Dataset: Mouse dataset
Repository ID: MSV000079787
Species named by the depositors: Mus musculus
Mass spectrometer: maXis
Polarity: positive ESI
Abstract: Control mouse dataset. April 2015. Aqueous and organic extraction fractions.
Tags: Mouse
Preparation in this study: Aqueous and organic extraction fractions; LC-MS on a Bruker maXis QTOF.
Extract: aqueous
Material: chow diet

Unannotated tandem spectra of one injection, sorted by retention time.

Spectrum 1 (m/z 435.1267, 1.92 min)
107.0468 (253), 127.0382 (257), 181.0873 (364), 192.0776 (299), 223.0767 (532), 223.0933 (437), 239.0685 (421), 241.0829 (999), 242.0807 (258), 251.0679 (377), 267.0624 (340), 269.0782 (982), 297.0725 (369), 335.0901 (282)

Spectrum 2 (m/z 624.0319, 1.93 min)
290.9281 (10), 331.9521 (13), 351.9615 (12), 393.9702 (29), 413.9738 (29), 415.9695 (21), 455.9868 (24), 475.9925 (29), 477.9881 (59), 540.0049 (111), 541.0061 (14), 558.0165 (35), 622.0286 (999), 624.0318 (27)

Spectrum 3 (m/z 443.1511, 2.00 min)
110.0710 (122), 127.0406 (183), 147.0432 (195), 177.0501 (155), 187.0089 (158), 205.0479 (166), 226.1251 (158), 247.0292 (142), 249.1310 (137), 295.0911 (266), 302.1170 (152), 309.1046 (142), 354.2458 (143), 443.1461 (999)

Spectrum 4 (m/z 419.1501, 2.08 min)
120.0793 (230), 127.0888 (183), 147.0408 (352), 151.0371 (999), 152.0412 (250), 153.0361 (190), 163.0388 (183), 177.0491 (202), 185.0839 (255), 195.0734 (216), 328.0450 (185), 357.1494 (290), 359.1323 (246), 419.1509 (827)

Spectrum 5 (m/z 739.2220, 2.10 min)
144.0621 (165), 359.1031 (179), 370.0819 (162), 391.0893 (173), 475.1576 (194), 499.1320 (162), 561.1736 (198), 621.1855 (165), 622.0139 (181), 677.2229 (999), 678.2287 (262), 721.2142 (252), 722.2153 (216), 739.2130 (245)

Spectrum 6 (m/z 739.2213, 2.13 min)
203.0909 (170), 243.0839 (205), 314.1133 (215), 353.0884 (160), 457.1088 (174), 562.1740 (166), 579.1930 (180), 607.6067 (197), 622.0259 (249), 644.0154 (282), 677.2231 (999), 678.2418 (324), 679.2149 (166), 721.2032 (462)

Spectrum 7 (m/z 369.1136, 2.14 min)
110.0695 (255), 117.0341 (235), 145.0275 (877), 146.0562 (242), 147.0406 (508), 156.0707 (198), 163.0392 (553), 166.0835 (240), 177.0530 (999), 178.0592 (198), 181.0784 (215), 278.0970 (260), 285.9459 (200), 367.1699 (231)

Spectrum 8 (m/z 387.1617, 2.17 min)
114.0647 (186), 141.1033 (97), 151.0434 (141), 159.0949 (148), 162.0526 (202), 163.0580 (124), 170.0524 (104), 171.0314 (116), 177.0552 (225), 185.0821 (97), 254.1442 (98), 319.0880 (96), 321.0767 (102), 387.1624 (999)

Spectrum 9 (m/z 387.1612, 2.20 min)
129.1008 (165), 145.0313 (179), 147.0435 (296), 149.0607 (178), 153.0545 (148), 177.0516 (175), 201.1208 (146), 212.0576 (200), 255.0600 (187), 307.1561 (153), 333.0963 (142), 339.0213 (137), 350.0739 (136), 387.1622 (999)

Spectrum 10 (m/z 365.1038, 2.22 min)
110.0662 (413), 151.0533 (222), 154.0604 (199), 158.0636 (220), 185.0392 (314), 185.0823 (228), 189.0499 (260), 200.0109 (212), 203.0530 (706), 220.0937 (276), 232.0957 (222), 237.0152 (218), 281.1484 (270), 365.1030 (999)

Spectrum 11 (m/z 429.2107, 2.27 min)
98.9760 (131), 110.0685 (153), 124.0869 (162), 127.0381 (159), 129.0997 (189), 146.0565 (197), 177.0561 (241), 215.1409 (159), 225.0983 (157), 226.1218 (174), 242.0978 (150), 261.0269 (186), 298.0583 (170), 429.2066 (999)

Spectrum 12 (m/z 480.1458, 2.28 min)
96.0496 (126), 151.0415 (239), 163.0384 (126), 208.1014 (119), 210.0858 (140), 234.1378 (119), 248.1325 (181), 249.1500 (132), 273.0298 (137), 275.9059 (111), 278.0987 (114), 320.0775 (146), 351.1736 (127), 480.1463 (999)

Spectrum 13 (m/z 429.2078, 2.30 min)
110.0686 (139), 114.0654 (146), 177.0555 (133), 181.0437 (137), 197.0736 (155), 203.0493 (140), 219.0160 (150), 232.0777 (136), 237.0265 (136), 238.0982 (130), 238.1255 (168), 250.0673 (129), 366.1665 (150), 429.2093 (999)

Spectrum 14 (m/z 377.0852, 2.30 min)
107.0473 (300), 114.0663 (272), 116.0646 (260), 120.0819 (410), 123.0397 (268), 144.0809 (366), 147.0437 (999), 152.9828 (275), 155.0866 (297), 170.0640 (214), 269.0761 (221), 277.1085 (228), 364.2040 (226), 377.0832 (226)

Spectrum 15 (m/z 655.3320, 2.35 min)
129.1356 (50), 155.1169 (49), 177.0573 (46), 265.0865 (295), 266.0865 (103), 280.0935 (63), 419.1966 (58), 450.2313 (47), 464.2512 (196), 465.2504 (51), 493.2806 (205), 494.2810 (78), 626.3035 (73), 655.3301 (999)

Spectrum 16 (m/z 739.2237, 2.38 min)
101.0719 (153), 125.0560 (193), 181.0584 (153), 199.0703 (154), 217.0825 (191), 245.0785 (166), 561.1738 (197), 621.1982 (182), 644.0040 (158), 677.2264 (999), 678.2273 (366), 721.2070 (434), 731.3391 (164), 739.2165 (335)

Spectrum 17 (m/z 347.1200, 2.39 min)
137.0585 (357), 193.0748 (414), 194.0793 (383), 202.1299 (322), 211.0844 (999), 221.0736 (404), 236.0205 (317), 265.0995 (548), 283.1062 (692), 293.0880 (543), 301.1254 (559), 327.1299 (325), 329.1149 (674), 345.1401 (325)

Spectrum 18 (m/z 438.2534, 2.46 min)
110.0721 (210), 129.1031 (999), 136.0781 (208), 146.0641 (253), 159.0751 (362), 174.0560 (309), 176.0680 (206), 202.0873 (217), 215.1380 (212), 234.0981 (210), 242.1850 (208), 257.1935 (215), 372.2044 (280), 438.2590 (210)

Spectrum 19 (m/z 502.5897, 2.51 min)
129.1012 (999), 136.0818 (206), 146.0626 (297), 167.1171 (243), 168.0774 (234), 177.0532 (267), 187.0696 (405), 213.0841 (269), 231.0981 (280), 239.1148 (215), 240.1308 (260), 274.1081 (241), 337.1769 (206), 437.2267 (292)

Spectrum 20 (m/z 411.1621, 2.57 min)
103.0370 (163), 110.0682 (134), 114.0643 (242), 127.0384 (177), 136.0815 (197), 145.0486 (190), 158.1120 (138), 180.0784 (197), 184.0701 (210), 188.0432 (174), 203.0514 (643), 231.0976 (279), 240.1356 (132), 411.1613 (999)

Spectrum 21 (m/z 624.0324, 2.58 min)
331.9540 (16), 351.9605 (13), 393.9695 (28), 413.9753 (21), 415.9748 (15), 455.9868 (26), 457.9839 (14), 475.9934 (24), 477.9877 (44), 540.0048 (127), 541.0056 (17), 558.0143 (43), 622.0287 (999), 624.0333 (27)

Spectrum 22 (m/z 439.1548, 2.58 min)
112.1086 (248), 130.0898 (198), 136.0743 (223), 147.0428 (311), 202.0540 (214), 211.1633 (198), 216.1376 (221), 222.0838 (205), 229.1221 (202), 251.0543 (223), 352.1507 (454), 369.1805 (332), 423.2216 (244), 439.1589 (999)

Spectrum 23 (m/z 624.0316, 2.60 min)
289.9453 (11), 331.9528 (15), 393.9696 (26), 413.9736 (13), 415.9725 (13), 455.9864 (23), 475.9918 (29), 477.9890 (40), 540.0051 (133), 541.0070 (21), 558.0151 (43), 622.0282 (999), 624.0281 (23)

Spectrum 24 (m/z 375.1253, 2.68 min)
96.0828 (236), 110.0686 (279), 126.0545 (276), 129.0994 (291), 130.1055 (217), 147.0423 (244), 152.0758 (204), 163.0377 (286), 177.0533 (256), 180.0758 (210), 199.0933 (228), 273.0205 (215), 373.1786 (620), 375.1252 (999)

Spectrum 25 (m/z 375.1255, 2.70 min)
110.0686 (319), 134.0688 (167), 147.0413 (196), 156.0715 (246), 158.0886 (172), 158.9922 (178), 173.1265 (172), 175.1213 (241), 176.0813 (165), 178.0583 (193), 199.0934 (250), 202.1158 (181), 268.1388 (169), 375.1249 (999)

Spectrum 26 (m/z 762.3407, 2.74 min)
129.1020 (62), 147.0435 (582), 204.1011 (172), 366.1579 (102), 411.1610 (180), 412.1630 (65), 436.2464 (111), 437.2480 (123), 438.2357 (66), 454.2515 (201), 455.2530 (64), 600.2933 (141), 745.3186 (68), 762.3441 (999)

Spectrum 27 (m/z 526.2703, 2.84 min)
101.0701 (317), 104.0513 (338), 129.1015 (999), 140.0704 (264), 155.0809 (262), 173.1288 (258), 175.1172 (262), 191.0992 (307), 195.1134 (346), 199.1152 (293), 220.0931 (260), 244.0941 (256), 347.0790 (283), 493.2773 (416)

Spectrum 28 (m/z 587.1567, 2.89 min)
110.0695 (65), 127.0366 (54), 129.1011 (65), 185.0409 (65), 211.1428 (59), 329.0857 (110), 399.1234 (146), 443.1124 (74), 455.1225 (54), 461.1255 (600), 462.1289 (117), 525.1520 (92), 558.0125 (72), 587.1563 (999)

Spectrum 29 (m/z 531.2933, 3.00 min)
129.1009 (999), 130.1020 (244), 173.1281 (304), 200.1389 (254), 201.1219 (244), 219.1328 (240), 225.1236 (884), 226.1177 (571), 244.1303 (414), 312.1522 (227), 410.2259 (276), 415.2109 (239), 459.2657 (216), 531.2868 (404)

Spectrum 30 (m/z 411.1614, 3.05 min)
102.0530 (69), 129.1024 (199), 133.0611 (66), 166.0580 (61), 166.0865 (92), 167.0707 (63), 197.1255 (70), 203.0526 (161), 211.0523 (63), 229.1193 (243), 306.1194 (66), 309.0089 (70), 409.1827 (493), 411.1610 (999)

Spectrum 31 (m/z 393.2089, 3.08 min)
114.0658 (16), 120.0774 (23), 129.1011 (51), 136.0404 (16), 155.1131 (16), 166.0614 (19), 178.0703 (19), 179.0670 (17), 181.0492 (18), 192.1069 (18), 219.0606 (27), 220.0644 (27), 346.1845 (17), 393.2093 (999)

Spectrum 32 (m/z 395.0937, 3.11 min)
110.0704 (175), 120.0811 (105), 129.1011 (238), 147.0431 (143), 152.0835 (100), 153.0546 (101), 157.0669 (95), 163.0377 (91), 182.1246 (143), 194.1161 (91), 211.1044 (100), 280.1229 (92), 393.2083 (999), 395.0949 (592)

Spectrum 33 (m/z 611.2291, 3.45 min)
129.1022 (266), 136.0745 (111), 175.0415 (148), 181.0506 (144), 201.1219 (119), 207.0638 (168), 237.1336 (134), 255.0625 (118), 350.1153 (120), 467.1918 (120), 468.2399 (181), 549.2261 (200), 593.2205 (116), 611.2305 (999)

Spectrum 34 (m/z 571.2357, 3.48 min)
129.1009 (658), 145.0263 (352), 146.0316 (300), 157.0965 (294), 165.0542 (407), 171.0820 (310), 177.0523 (963), 178.0581 (383), 181.0485 (549), 191.0722 (429), 247.1372 (472), 248.1260 (434), 255.0655 (908), 569.3282 (999)

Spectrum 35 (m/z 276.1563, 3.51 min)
98.0586 (249), 114.1016 (225), 131.1290 (615), 157.1074 (283), 171.0431 (307), 189.0676 (211), 191.0859 (211), 207.0798 (319), 219.0773 (397), 235.0738 (999), 237.0865 (285), 247.0748 (552), 263.0678 (664), 265.0857 (853)

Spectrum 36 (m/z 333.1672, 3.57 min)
132.0418 (229), 173.1305 (270), 202.0951 (215), 219.1356 (178), 245.0937 (598), 246.0924 (285), 259.1185 (637), 260.1236 (260), 284.1162 (331), 285.1246 (239), 291.1433 (999), 292.1433 (219), 302.1249 (422), 333.1634 (215)

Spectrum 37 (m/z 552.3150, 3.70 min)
110.0701 (264), 129.1010 (999), 136.0758 (351), 151.0384 (260), 153.0665 (360), 161.0588 (622), 185.1615 (274), 195.1116 (388), 196.1058 (271), 225.1212 (337), 226.1214 (370), 280.1538 (307), 357.2107 (316), 438.1997 (416)

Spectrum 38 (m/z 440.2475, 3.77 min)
129.1005 (146), 135.0805 (204), 147.0435 (675), 184.0728 (999), 185.0709 (142), 204.1015 (351), 206.1168 (411), 269.1216 (140), 275.1743 (172), 277.1908 (235), 292.1999 (217), 294.2210 (175), 394.1904 (137), 440.2431 (245)

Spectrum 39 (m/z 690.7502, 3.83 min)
129.1013 (330), 130.0635 (610), 159.0907 (320), 163.0722 (400), 171.0743 (386), 171.1138 (416), 609.7191 (561), 610.2216 (386), 610.7194 (315), 640.2358 (421), 640.7337 (321), 641.2338 (272), 677.2490 (339), 690.7480 (999)

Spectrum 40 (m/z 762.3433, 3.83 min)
120.0815 (408), 127.0837 (478), 129.1018 (869), 171.0767 (840), 180.1008 (604), 204.0974 (479), 226.1148 (468), 268.1327 (491), 273.1591 (526), 382.2053 (557), 516.2465 (896), 546.2587 (999), 547.2604 (626), 762.3456 (635)

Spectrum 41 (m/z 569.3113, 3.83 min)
110.0681 (130), 127.0304 (146), 129.1015 (126), 145.0291 (157), 157.1289 (136), 177.0525 (589), 181.0476 (261), 185.0955 (161), 186.1047 (208), 272.0631 (280), 273.0804 (130), 285.0743 (164), 566.2911 (121), 569.3112 (999)

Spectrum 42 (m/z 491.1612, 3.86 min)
110.0736 (216), 129.1030 (231), 175.1186 (140), 177.0516 (251), 181.0549 (180), 201.1198 (269), 329.1109 (316), 347.1219 (309), 348.1169 (145), 429.1593 (652), 430.1637 (313), 431.1463 (229), 473.1453 (208), 491.1642 (999)

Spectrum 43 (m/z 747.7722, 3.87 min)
115.0862 (433), 127.0882 (461), 136.0752 (370), 143.0817 (392), 155.0796 (625), 159.0907 (343), 163.0378 (324), 171.0233 (423), 171.0765 (622), 226.1159 (429), 242.1116 (309), 656.2310 (328), 690.7452 (353), 747.7693 (999)

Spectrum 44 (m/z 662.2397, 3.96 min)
120.0815 (471), 129.1028 (618), 130.0643 (999), 155.0805 (439), 159.0914 (471), 171.1107 (443), 256.1418 (863), 271.0588 (612), 284.1384 (372), 448.2429 (439), 610.7178 (400), 639.7308 (461), 648.2428 (579), 662.2357 (844)

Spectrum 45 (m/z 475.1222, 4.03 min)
147.0400 (32), 271.0596 (999), 272.0635 (205), 327.0849 (234), 328.0900 (44), 353.1026 (42), 357.0968 (210), 358.0960 (35), 367.1153 (69), 381.0958 (105), 393.0962 (44), 405.0948 (32), 423.1030 (46), 441.1214 (38)

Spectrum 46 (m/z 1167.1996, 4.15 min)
129.1015 (400), 177.0545 (170), 207.0640 (137), 255.0648 (999), 256.0675 (184), 285.0732 (559), 285.1080 (160), 301.0724 (119), 503.1167 (307), 504.1221 (131), 913.9570 (126), 1155.7424 (140), 1162.7087 (119), 1162.9697 (127)

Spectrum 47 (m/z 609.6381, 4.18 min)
114.0658 (55), 129.1011 (102), 145.0280 (307), 155.0824 (46), 175.0413 (50), 177.0537 (999), 178.0571 (144), 181.0487 (274), 195.0787 (57), 207.0659 (76), 215.1400 (107), 243.1281 (52), 255.0620 (62), 330.1236 (55)

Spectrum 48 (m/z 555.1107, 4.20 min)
114.0621 (311), 129.1006 (314), 143.1154 (260), 144.0991 (235), 162.0547 (270), 177.0534 (448), 215.1394 (203), 271.0622 (290), 285.0701 (356), 307.0568 (999), 308.0629 (354), 406.7036 (202), 511.1243 (256), 555.1135 (271)

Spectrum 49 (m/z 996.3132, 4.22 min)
129.1010 (999), 159.0777 (243), 171.0762 (259), 207.0686 (236), 216.1007 (247), 255.0630 (338), 268.1241 (439), 285.0759 (624), 303.0481 (312), 456.1527 (261), 532.1951 (236), 903.4371 (243), 994.1476 (266), 994.5204 (247)

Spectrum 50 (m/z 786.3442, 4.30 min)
127.0847 (545), 129.1018 (712), 136.0755 (999), 143.0812 (500), 155.0810 (674), 171.0779 (494), 188.0703 (421), 205.0967 (530), 226.1183 (538), 273.1222 (853), 301.1191 (398), 306.1476 (746), 402.1725 (409), 582.2463 (391)

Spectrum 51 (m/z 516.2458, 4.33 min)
129.1014 (115), 147.0434 (835), 148.0493 (118), 155.0841 (95), 204.1009 (999), 205.1070 (204), 218.1167 (334), 255.0645 (181), 258.1480 (132), 275.1751 (297), 276.1733 (117), 421.2117 (530), 422.2171 (315), 516.2503 (236)

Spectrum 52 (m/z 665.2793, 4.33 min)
311.1370 (257), 337.1179 (999), 338.1224 (614), 369.1437 (250), 370.1516 (198), 452.2165 (390), 474.1642 (144), 476.1796 (154), 478.1966 (579), 510.2198 (588), 511.2209 (170), 615.2473 (263), 635.2671 (259), 636.2664 (133)

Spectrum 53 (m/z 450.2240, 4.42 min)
120.0805 (185), 126.0548 (324), 144.0658 (230), 158.0261 (240), 161.1051 (183), 176.0377 (365), 213.0910 (168), 219.0647 (170), 271.0601 (999), 272.0625 (639), 273.0635 (405), 287.0627 (197), 288.0942 (197), 304.1593 (212)

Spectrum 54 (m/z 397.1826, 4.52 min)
110.0676 (107), 115.9602 (99), 120.0826 (145), 130.0645 (126), 131.0002 (96), 131.0526 (136), 147.0420 (158), 150.1400 (100), 168.1060 (99), 217.1542 (142), 225.1105 (103), 271.0602 (100), 359.2721 (132), 397.1806 (999)

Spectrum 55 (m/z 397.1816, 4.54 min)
93.0718 (154), 147.0416 (411), 163.0412 (203), 164.0423 (146), 177.0523 (265), 189.1366 (144), 202.0555 (217), 227.1202 (148), 235.1368 (166), 274.1266 (249), 288.1516 (150), 342.2359 (144), 351.1329 (152), 397.1811 (999)

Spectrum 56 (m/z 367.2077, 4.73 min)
145.0282 (432), 146.0339 (296), 147.0433 (257), 149.0580 (271), 161.0592 (247), 175.0359 (316), 177.0533 (542), 181.0467 (313), 207.0606 (289), 237.0036 (244), 259.0061 (286), 273.0228 (281), 291.0300 (271), 367.2074 (999)

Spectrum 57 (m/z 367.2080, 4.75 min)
138.0516 (163), 147.0440 (351), 177.0513 (378), 181.0463 (343), 184.0717 (221), 207.0617 (270), 251.0254 (178), 255.0232 (143), 273.0323 (364), 279.0187 (140), 291.0122 (147), 325.0761 (180), 349.2005 (198), 367.2067 (999)

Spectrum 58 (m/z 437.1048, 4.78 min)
120.0776 (165), 127.0430 (135), 147.0439 (150), 159.0776 (141), 177.0555 (138), 184.0724 (201), 251.0508 (193), 263.0382 (130), 271.0600 (325), 273.0752 (134), 311.0718 (169), 332.1147 (131), 377.0886 (272), 437.1045 (999)

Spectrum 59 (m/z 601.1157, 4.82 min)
110.0711 (246), 129.1006 (316), 138.0739 (248), 145.0268 (478), 173.0188 (833), 177.0536 (639), 199.0361 (494), 215.1365 (264), 257.0254 (294), 274.1208 (282), 425.0660 (999), 556.7755 (255), 599.2979 (255), 601.1080 (455)

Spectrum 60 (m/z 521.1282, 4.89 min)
110.0727 (110), 114.0633 (81), 129.1003 (129), 136.0799 (109), 137.0597 (92), 153.0170 (277), 154.0194 (125), 181.0477 (82), 259.1451 (82), 271.0605 (999), 272.0675 (140), 273.0728 (601), 317.0696 (277), 330.1902 (104)

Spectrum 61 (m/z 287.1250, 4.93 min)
141.0684 (87), 197.0574 (188), 213.0573 (157), 225.0530 (196), 226.0610 (97), 229.0865 (218), 230.0930 (89), 241.0468 (117), 242.0582 (344), 243.0587 (102), 253.0504 (117), 270.0511 (669), 271.0547 (217), 285.0742 (999)

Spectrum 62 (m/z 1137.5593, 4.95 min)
137.0573 (339), 161.1315 (398), 163.0593 (400), 204.0852 (557), 226.1165 (903), 354.1750 (815), 409.3440 (496), 421.3425 (559), 422.3542 (376), 439.3566 (952), 457.3636 (999), 458.3725 (371), 483.2373 (385), 501.2500 (415)

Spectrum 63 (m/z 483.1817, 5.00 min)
138.0913 (93), 147.0415 (126), 157.1248 (90), 191.0628 (124), 203.0524 (104), 218.1230 (107), 255.0655 (123), 271.0421 (249), 289.0508 (153), 397.1868 (130), 398.1865 (112), 439.1923 (293), 440.1894 (93), 483.1842 (999)

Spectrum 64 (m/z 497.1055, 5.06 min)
145.0259 (227), 177.0543 (425), 184.0724 (999), 218.1531 (394), 240.0785 (216), 271.0609 (490), 282.1863 (222), 293.0396 (520), 294.0452 (243), 315.1655 (283), 327.0156 (222), 345.0283 (245), 346.0313 (209), 477.2829 (251)

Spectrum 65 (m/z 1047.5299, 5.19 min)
147.0622 (298), 163.0577 (270), 204.0874 (241), 226.1169 (489), 239.1175 (263), 243.1494 (244), 253.1937 (625), 269.0816 (708), 271.2050 (809), 354.1754 (999), 415.3189 (400), 517.1293 (287), 885.4719 (421), 1047.5337 (448)

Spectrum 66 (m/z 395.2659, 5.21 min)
119.0472 (25), 147.0452 (26), 147.0786 (26), 149.0867 (30), 150.0919 (138), 178.1218 (999), 179.1229 (127), 202.1211 (213), 203.1248 (34), 271.1637 (26), 287.1616 (29), 339.2121 (57), 377.2775 (37), 393.2266 (38)

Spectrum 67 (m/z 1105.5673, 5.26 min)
141.0174 (309), 207.0635 (268), 226.1182 (416), 243.1442 (359), 257.1194 (320), 269.0837 (370), 305.0881 (356), 354.1807 (527), 421.3468 (658), 422.3495 (286), 439.3545 (999), 440.3594 (281), 457.3655 (733), 458.3709 (348)

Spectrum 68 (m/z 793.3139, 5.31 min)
120.0792 (176), 129.1033 (281), 171.0701 (180), 187.0704 (202), 196.0607 (142), 269.0880 (156), 363.0650 (152), 468.1333 (192), 525.1091 (999), 526.1161 (246), 527.1287 (164), 534.1520 (179), 534.6601 (265), 682.3057 (156)

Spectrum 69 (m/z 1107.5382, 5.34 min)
141.0174 (394), 163.0597 (843), 186.0765 (454), 226.1184 (679), 240.0955 (389), 274.0950 (850), 323.1640 (384), 354.1788 (895), 366.1404 (431), 421.3470 (439), 422.3426 (436), 437.3292 (662), 439.3559 (999), 455.3507 (429)

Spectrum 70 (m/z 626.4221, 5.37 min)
115.0845 (148), 181.0489 (102), 198.1229 (101), 209.0759 (138), 216.1338 (141), 227.1721 (127), 298.2128 (120), 541.0108 (111), 542.0083 (126), 608.4134 (160), 609.3873 (94), 623.0314 (999), 624.0272 (543), 626.4208 (468)

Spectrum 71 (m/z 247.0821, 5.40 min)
121.9436 (134), 144.0789 (133), 156.0225 (123), 159.1028 (272), 160.0716 (398), 161.0840 (153), 162.0864 (126), 175.1012 (242), 176.1054 (506), 188.1097 (359), 189.1140 (289), 204.1373 (999), 217.1040 (153), 232.1346 (295)

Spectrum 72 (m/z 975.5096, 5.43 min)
120.0790 (496), 141.0224 (541), 163.0576 (362), 171.1143 (357), 187.1447 (336), 199.1057 (342), 226.1186 (744), 354.1753 (999), 439.3554 (631), 440.3594 (479), 457.3658 (816), 458.3724 (400), 473.3603 (423), 615.3912 (417)

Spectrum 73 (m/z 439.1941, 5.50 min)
105.0685 (133), 109.1030 (121), 117.0702 (124), 151.0755 (176), 179.1476 (118), 208.1418 (165), 284.1487 (116), 285.0900 (116), 287.1666 (193), 352.1559 (130), 383.1189 (123), 406.1661 (123), 437.1629 (128), 439.1915 (999)

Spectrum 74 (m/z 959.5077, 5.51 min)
115.0854 (312), 181.0987 (341), 198.1260 (335), 207.0672 (339), 217.1312 (318), 226.1187 (885), 337.1508 (376), 339.2028 (395), 340.1671 (346), 354.1734 (999), 421.3443 (320), 439.3539 (356), 457.3589 (350), 470.2370 (420)

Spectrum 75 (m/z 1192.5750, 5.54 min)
198.1243 (243), 226.1158 (884), 229.0694 (240), 233.1249 (180), 242.1482 (168), 243.1422 (227), 247.0816 (442), 257.1241 (173), 337.1491 (213), 339.1997 (178), 340.1992 (264), 354.1759 (999), 355.1742 (194), 598.3041 (304)

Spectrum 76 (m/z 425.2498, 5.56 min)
110.0676 (114), 115.0740 (119), 137.0549 (142), 167.0803 (165), 178.1202 (175), 187.1110 (165), 215.1469 (165), 260.0674 (127), 277.1156 (136), 277.2308 (119), 289.1287 (189), 410.1970 (116), 423.2371 (200), 425.2500 (999)

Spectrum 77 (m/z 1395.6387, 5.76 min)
109.0275 (238), 127.0366 (124), 163.0604 (98), 169.0483 (446), 170.0505 (84), 229.0699 (331), 271.0785 (120), 289.0917 (999), 290.0973 (124), 354.1782 (106), 421.3419 (117), 439.3545 (206), 457.3636 (178), 615.3849 (106)

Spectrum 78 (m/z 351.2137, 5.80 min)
98.9799 (49), 141.1259 (52), 143.0858 (51), 148.1784 (55), 161.1299 (55), 169.1032 (53), 188.0950 (50), 209.1378 (57), 240.1509 (49), 260.1603 (58), 285.0715 (105), 288.0736 (55), 349.1963 (131), 351.2127 (999)

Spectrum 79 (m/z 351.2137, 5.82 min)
116.0602 (58), 146.0468 (58), 149.1052 (67), 151.1169 (61), 167.0596 (68), 193.0457 (59), 209.0687 (68), 223.1275 (61), 261.2303 (62), 275.0635 (67), 284.1148 (65), 313.2177 (62), 349.1975 (205), 351.2131 (999)

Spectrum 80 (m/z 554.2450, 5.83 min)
177.0531 (27), 181.0498 (23), 184.0707 (78), 302.1098 (32), 307.0574 (203), 308.0588 (32), 469.1057 (42), 500.2052 (25), 511.1088 (32), 518.2184 (26), 519.2253 (32), 536.2314 (185), 537.2356 (78), 554.2447 (999)

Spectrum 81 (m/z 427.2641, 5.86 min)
98.9740 (98), 109.0966 (109), 114.0648 (190), 133.1041 (107), 159.1201 (100), 221.1994 (107), 259.1405 (98), 320.0454 (104), 325.1391 (100), 367.2715 (106), 408.3305 (101), 409.2721 (139), 425.2505 (296), 427.2666 (999)

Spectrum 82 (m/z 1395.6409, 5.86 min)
127.0372 (88), 169.0488 (205), 187.0591 (92), 226.1169 (107), 229.0713 (359), 289.0913 (999), 290.0956 (161), 354.1759 (92), 355.1786 (83), 421.3431 (148), 439.3542 (71), 457.3633 (137), 462.2688 (78), 533.1286 (79)

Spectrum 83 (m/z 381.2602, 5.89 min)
150.0937 (177), 162.0972 (112), 177.1340 (107), 201.0043 (107), 203.1119 (107), 210.0917 (168), 232.0748 (112), 233.1553 (107), 263.0797 (223), 264.0818 (152), 271.1400 (128), 311.0133 (129), 379.2428 (228), 381.2592 (999)

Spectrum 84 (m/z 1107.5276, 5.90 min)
159.0906 (521), 163.0589 (335), 226.1179 (595), 354.1766 (932), 401.1822 (371), 419.1917 (617), 421.3463 (793), 439.3568 (999), 457.3646 (434), 588.2479 (392), 598.2993 (332), 719.3445 (318), 958.4061 (374), 959.4227 (379)

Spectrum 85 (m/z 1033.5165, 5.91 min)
163.0587 (314), 217.1336 (219), 226.1197 (642), 243.1454 (269), 354.1757 (999), 355.1763 (255), 437.3395 (356), 462.2650 (227), 467.3568 (228), 479.3450 (297), 497.3618 (777), 498.3661 (401), 515.3705 (302), 598.3034 (288)

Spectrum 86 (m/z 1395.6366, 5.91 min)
109.0272 (432), 127.0372 (180), 141.0197 (173), 163.0600 (244), 169.0484 (667), 226.1184 (298), 229.0707 (999), 289.0919 (979), 421.3446 (396), 439.3553 (591), 440.3596 (237), 457.3671 (347), 458.3743 (213), 598.3076 (168)

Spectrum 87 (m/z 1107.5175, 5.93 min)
136.0755 (634), 159.0919 (873), 169.0750 (544), 226.1171 (961), 273.1225 (679), 318.1433 (477), 318.1811 (625), 354.1770 (999), 401.1816 (700), 439.3540 (639), 560.2455 (559), 587.2603 (541), 588.2510 (525), 958.4019 (622)

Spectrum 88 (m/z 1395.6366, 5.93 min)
109.0276 (374), 127.0384 (167), 163.0596 (242), 169.0492 (986), 226.1160 (167), 229.0709 (541), 289.0916 (999), 290.0941 (182), 421.3465 (329), 422.3469 (183), 439.3566 (715), 440.3576 (229), 457.3647 (474), 458.3674 (197)

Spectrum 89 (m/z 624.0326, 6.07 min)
331.9537 (14), 353.9559 (12), 393.9691 (25), 413.9767 (15), 415.9727 (14), 455.9857 (21), 475.9945 (26), 477.9891 (42), 478.9946 (10), 540.0041 (107), 541.0093 (17), 558.0161 (39), 622.0288 (999), 624.0329 (25)

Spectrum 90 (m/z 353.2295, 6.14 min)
109.1029 (58), 178.1365 (47), 181.0731 (46), 206.0894 (45), 218.1544 (67), 246.9244 (45), 269.0945 (87), 279.1849 (58), 293.0218 (46), 315.1931 (74), 333.1745 (54), 345.0688 (51), 351.2202 (115), 353.2281 (999)

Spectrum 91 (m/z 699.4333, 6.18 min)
129.1026 (82), 269.0824 (104), 349.1661 (95), 351.1768 (166), 353.2291 (91), 367.1806 (154), 368.2141 (99), 369.1929 (999), 370.1963 (274), 387.2011 (437), 388.2044 (134), 424.2397 (106), 544.2327 (98), 699.4280 (274)
